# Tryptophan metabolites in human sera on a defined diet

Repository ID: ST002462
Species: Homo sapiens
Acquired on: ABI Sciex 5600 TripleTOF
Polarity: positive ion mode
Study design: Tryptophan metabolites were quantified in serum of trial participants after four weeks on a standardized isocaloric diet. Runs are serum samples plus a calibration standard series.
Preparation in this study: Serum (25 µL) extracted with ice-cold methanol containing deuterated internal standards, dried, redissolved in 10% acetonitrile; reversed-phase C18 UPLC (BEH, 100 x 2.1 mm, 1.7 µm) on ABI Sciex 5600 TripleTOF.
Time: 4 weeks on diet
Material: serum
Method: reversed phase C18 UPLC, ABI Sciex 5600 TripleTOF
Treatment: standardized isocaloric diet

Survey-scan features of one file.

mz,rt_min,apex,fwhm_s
97.962,9.62,1.9e2,18
123.108,9.62,1.3e2,21
99.051,9.62,1.2e2,34
102.099,9.62,1.1e2,18
101.971,9.62,9.5e1,57
270.305,9.62,7.7e1,18
355.147,9.66,4.0e2,9
111.090,9.66,3.4e2,9
155.120,9.66,3.4e2,9
139.087,9.66,1.7e2,18
253.206,9.66,1.5e2,14
302.172,9.66,1.4e2,34
234.115,9.66,1.4e2,62
137.108,9.66,1.4e2,16
341.130,9.66,1.2e2,25
235.120,9.66,5.8e1,16
250.167,9.70,2.6e2,11
310.271,9.70,1.2e2,34
277.170,9.70,1.1e2,23
129.101,9.70,9.1e1,14
274.122,9.70,6.4e1,18
223.155,9.74,2.4e2,74
263.153,9.74,2.1e2,30
265.169,9.74,1.8e2,14
188.075,9.74,7.0e1,9
111.053,9.74,6.0e1,30
195.121,9.78,4.2e2,12
269.164,9.78,2.5e2,9
327.112,9.78,1.3e2,9
285.198,9.81,4.0e2,12
333.182,9.81,1.9e2,9
131.979,9.81,1.3e2,39
165.106,9.81,1.3e2,41
355.110,9.81,1.1e2,39
353.232,9.81,9.9e1,16
389.294,9.85,2.2e2,16
357.259,9.85,2.0e2,14
213.132,9.85,1.9e2,28
199.114,9.85,9.4e1,21
128.079,9.85,7.2e1,23
73.949,9.85,6.4e1,37
366.179,9.85,6.2e1,16
133.112,9.85,6.0e1,16
207.121,9.89,1.5e2,34
241.168,9.89,1.5e2,23
181.101,9.89,1.5e2,48
155.017,9.89,9.0e1,32
239.260,9.89,6.4e1,18
413.222,9.93,2.0e2,25
280.218,9.93,1.1e2,34
70.996,9.93,8.8e1,51
85.000,9.93,8.0e1,37
87.947,9.93,7.1e1,25
56.014,9.93,4.7e1,41
248.188,9.97,4.3e2,9
209.169,9.97,2.7e2,21
128.981,9.97,1.9e2,23
167.091,9.97,1.8e2,37
135.092,10.01,5.5e2,14
157.136,10.01,5.5e2,9
97.109,10.01,4.5e2,14
107.094,10.01,3.4e2,11
139.123,10.01,2.9e2,28
55.011,10.01,2.9e2,41
226.202,10.01,2.3e2,9
167.122,10.01,1.2e2,69
93.077,10.01,1.0e2,41
108.970,10.01,4.0e1,14
135.128,10.04,4.6e2,16
130.075,10.04,1.9e2,16
97.072,10.04,1.5e2,14
90.514,10.04,1.2e2,48
110.069,10.04,1.1e2,101
267.149,10.04,1.1e2,44
125.975,10.04,8.8e1,34
167.050,10.04,6.8e1,14
329.228,10.08,5.8e2,12
171.156,10.08,1.6e2,46
159.977,10.08,1.6e2,37
275.192,10.08,1.5e2,14
353.239,10.08,1.3e2,18
123.109,10.08,8.2e1,28
206.106,10.08,7.8e1,28
98.991,10.08,7.0e1,48
353.317,10.16,1.6e2,12
277.171,10.16,1.1e2,14
99.052,10.16,8.2e1,21
352.286,10.20,5.4e2,11
172.150,10.20,5.0e2,14
413.312,10.20,4.9e2,14
98.969,10.20,4.8e2,53
193.141,10.20,4.1e2,11
97.969,10.20,3.7e2,30
126.974,10.20,3.6e2,55
239.114,10.20,3.4e2,32
477.358,10.20,3.0e2,14
267.186,10.20,2.6e2,11
211.154,10.20,2.5e2,34
169.102,10.20,2.5e2,7
251.152,10.20,2.2e2,23
